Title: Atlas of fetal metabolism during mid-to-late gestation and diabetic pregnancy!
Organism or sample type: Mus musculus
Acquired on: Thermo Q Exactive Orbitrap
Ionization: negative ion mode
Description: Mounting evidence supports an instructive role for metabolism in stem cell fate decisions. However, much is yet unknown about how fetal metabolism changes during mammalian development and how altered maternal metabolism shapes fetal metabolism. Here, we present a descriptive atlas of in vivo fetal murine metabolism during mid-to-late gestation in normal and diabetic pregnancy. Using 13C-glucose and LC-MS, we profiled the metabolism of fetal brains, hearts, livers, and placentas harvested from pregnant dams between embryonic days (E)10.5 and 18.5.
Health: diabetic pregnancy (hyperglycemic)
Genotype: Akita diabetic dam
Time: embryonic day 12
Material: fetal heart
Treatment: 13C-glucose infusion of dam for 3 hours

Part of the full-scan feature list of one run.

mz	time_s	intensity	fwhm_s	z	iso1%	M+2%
248.1296	372	7.5e4	19	-	-	-
159.0764	372	6.9e4	22	-	-	-
118.0497	372	6.9e4	35	-	-	-
363.1534	372	6.8e4	19	-	-	-
180.0326	372	6.1e4	26	-	-	-
162.0397	372	5.5e4	41	-	-	-
360.1427	372	4.3e4	22	-	-	-
290.0682	372	4.1e4	29	-	-	-
86.0235	372	3.8e4	29	-	-	-
361.1741	372	3.6e4	19	-	-	-
141.0658	372	3.2e4	29	-	-	-
176.0232	372	2.9e4	32	-	-	-
552.2595	372	2.6e4	13	-	-	-
132.0654	372	2.5e4	29	-	-	-
227.1031	372	2.4e4	61	-	-	-
329.1239	372	2.4e4	25	-	-	-
263.0772	372	2.3e4	26	-	-	-
170.0814	372	2.0e4	123	-	-	-
160.9484	372	2.0e4	57	-	-	-
127.0502	372	1.5e4	29	-	-	-
263.0931	375	1.8e5	23	1	13	60
229.0477	375	1.3e5	19	-	-	-
155.0199	375	7.8e4	23	-	-	-
268.1030	375	7.3e4	16	-	-	-
146.0811	375	7.2e4	26	-	-	-
145.0607	375	5.4e4	29	-	-	-
502.2764	375	5.1e4	16	-	-	-
175.0603	375	4.6e4	32	-	-	-
362.0775	375	4.4e4	19	-	-	-
154.0610	375	4.1e4	38	-	-	-
277.0861	375	4.0e4	26	-	-	-
154.0134	375	3.7e4	38	-	-	-
295.0839	375	3.7e4	16	-	-	-
267.0993	375	3.7e4	16	-	-	-
201.0871	375	3.4e4	26	-	-	-
500.2972	375	2.9e4	13	-	-	-
304.0801	375	2.3e4	19	-	-	-
253.1400	375	2.3e4	13	-	-	-
216.0870	375	2.2e4	38	-	-	-
101.0341	375	2.2e4	22	-	-	-
524.2583	375	2.1e4	13	-	-	-
193.0710	375	2.0e4	22	-	-	-
72.9918	375	1.7e4	54	-	-	-
365.1925	375	1.6e4	16	-	-	-
158.1176	378	3.2e5	26	1	8	-
99.0439	378	2.2e5	26	-	-	-
262.1294	378	1.9e5	19	1	12	-
141.0157	378	1.8e5	29	-	-	-
348.0867	378	1.5e5	23	1	13	-
73.0282	378	1.5e5	26	-	-	-
203.1030	378	9.5e4	26	-	-	-
160.0968	378	8.4e4	26	-	-	-
381.2237	378	8.1e4	22	-	-	-
383.2031	378	8.1e4	19	-	-	-
225.0376	378	7.3e4	22	-	-	-
155.9927	378	7.3e4	54	-	-	-
167.0121	378	6.6e4	26	-	-	-
542.3288	378	5.1e4	16	-	-	-
83.0126	378	5.0e4	29	-	-	-
544.3078	378	4.8e4	13	-	-	-
135.0493	378	4.4e4	19	-	-	-
178.1077	378	3.9e4	22	-	-	-
169.0496	378	3.9e4	29	-	-	-
204.0872	378	3.6e4	29	-	-	-
323.0983	378	3.4e4	26	-	-	-
260.1500	378	3.4e4	19	-	-	-
547.2073	378	3.2e4	22	-	-	-
344.1324	378	3.2e4	19	-	-	-
465.2055	378	2.5e4	16	-	-	-
199.1079	378	2.5e4	13	-	-	-
334.0808	378	2.4e4	23	-	-	-
436.1220	378	2.3e4	13	-	-	-
379.2447	378	2.1e4	13	-	-	-
241.0939	378	2.0e4	16	-	-	-
200.9798	378	1.9e4	19	-	-	-
94.9824	378	1.7e4	35	-	-	-
308.1156	382	2.5e5	22	1	15	-
327.1592	382	1.3e5	32	-	-	-
135.0117	382	1.3e5	13	-	-	-
185.0058	382	1.2e5	29	-	-	-
182.9351	382	9.9e4	32	-	-	-
135.0228	382	8.1e4	22	-	-	-
307.1194	382	6.6e4	22	-	-	-
205.0709	382	5.7e4	26	-	-	-
171.9991	382	5.3e4	26	-	-	-
176.0555	382	5.1e4	26	-	-	-
379.1005	382	5.1e4	13	-	-	-
290.0880	382	4.2e4	22	-	-	-
304.1013	382	4.0e4	35	-	-	-
314.1357	382	4.0e4	16	-	-	-
224.9986	382	3.8e4	29	-	-	-
206.1025	382	3.7e4	22	-	-	-
159.0400	382	3.6e4	23	-	-	-
160.0604	382	3.2e4	26	-	-	-
360.1299	382	3.1e4	16	-	-	-
97.0258	382	2.4e4	22	-	-	-
273.1002	382	2.4e4	16	-	-	-
222.0611	382	2.4e4	13	-	-	-
198.0763	382	2.4e4	22	-	-	-
144.1019	382	2.2e4	16	-	-	-
